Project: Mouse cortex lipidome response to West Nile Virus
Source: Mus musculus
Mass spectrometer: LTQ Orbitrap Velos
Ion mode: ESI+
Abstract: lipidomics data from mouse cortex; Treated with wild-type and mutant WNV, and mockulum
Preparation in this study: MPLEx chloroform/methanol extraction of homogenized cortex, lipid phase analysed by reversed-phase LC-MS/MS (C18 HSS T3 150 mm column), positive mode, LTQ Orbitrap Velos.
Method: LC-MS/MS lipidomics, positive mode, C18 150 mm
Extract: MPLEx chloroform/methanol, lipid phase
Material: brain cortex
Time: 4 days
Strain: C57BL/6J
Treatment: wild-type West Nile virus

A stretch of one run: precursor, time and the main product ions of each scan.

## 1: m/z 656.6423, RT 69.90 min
453.4641 999
639.4587 469
452.5307 380
242.2100 350
424.4547 317
425.4207 280
439.4147 231
638.7801 209
270.2519 179
467.3608 160
269.1222 158
640.5178 112
638.1682 107
465.4286 100

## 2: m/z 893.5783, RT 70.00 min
856.9912 999
854.7427 628
875.8224 438
846.9044 368
867.0992 345
311.3687 324
513.5403 314
850.0353 289
465.7265 284
481.3326 253
874.9041 252
553.5051 245
591.3193 244
603.6202 242

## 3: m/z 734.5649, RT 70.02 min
184.0317 999
716.7805 68
699.7611 51
717.6333 47
185.1042 45
661.6292 31
680.8018 21
677.7400 21

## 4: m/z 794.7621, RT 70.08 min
614.6757 999
264.2415 326
632.7301 170
616.7163 159
776.6730 77
597.5784 47
631.8000 44
602.5839 41
615.7390 34
679.8593 32
721.8881 31
778.2606 30
765.0890 28
487.5342 28

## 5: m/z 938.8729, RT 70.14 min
507.5115 999
479.4771 460
199.1684 360
451.4478 302
283.2611 295
227.1987 281
185.1542 230
157.1216 228
241.2163 226
255.2301 198
95.0856 187
143.1074 184
423.4158 178
626.6187 174

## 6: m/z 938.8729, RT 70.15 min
920.9583 999
291.3209 474
921.7191 337
879.8051 289
656.6265 288
881.9062 268
684.4333 260
866.7352 233
880.6782 231
485.4680 218
908.9883 211
878.5552 211
893.2666 201
655.6298 171

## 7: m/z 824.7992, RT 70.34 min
806.6991 999
644.6448 425
762.0457 365
617.9008 358
646.0872 337
788.7512 283
494.8045 259
281.0927 245
456.2991 218
797.8667 204
808.7992 187
753.7231 186
796.6279 165
742.8566 158

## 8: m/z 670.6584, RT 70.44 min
453.4497 999
452.5468 934
653.5333 829
256.2802 538
652.5023 423
424.4974 377
481.4552 375
467.5613 366
255.2034 347
466.4194 292
425.4647 282
438.7475 259
480.5049 246
257.2469 228

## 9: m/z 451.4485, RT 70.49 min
397.3955 999
377.3319 159
379.2797 45
359.3466 43
361.3951 36

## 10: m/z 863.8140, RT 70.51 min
611.3160 999
845.9523 988
563.1686 922
765.6393 654
741.7675 607
806.4421 596
817.4958 545
605.6335 444
727.8347 423
722.8254 406
561.4218 398
669.0017 375
792.4847 347
184.1146 334

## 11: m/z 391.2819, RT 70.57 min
279.0693 999
148.9319 978
113.0879 343
261.0839 232
166.9226 157
373.3359 80
279.6976 62
331.1107 22
251.1586 21

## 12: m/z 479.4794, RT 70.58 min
425.4118 999
405.4142 173
426.4518 124
407.4293 45
406.6684 42
462.3988 34
461.3783 32
389.4151 30
279.3475 21
237.1257 20
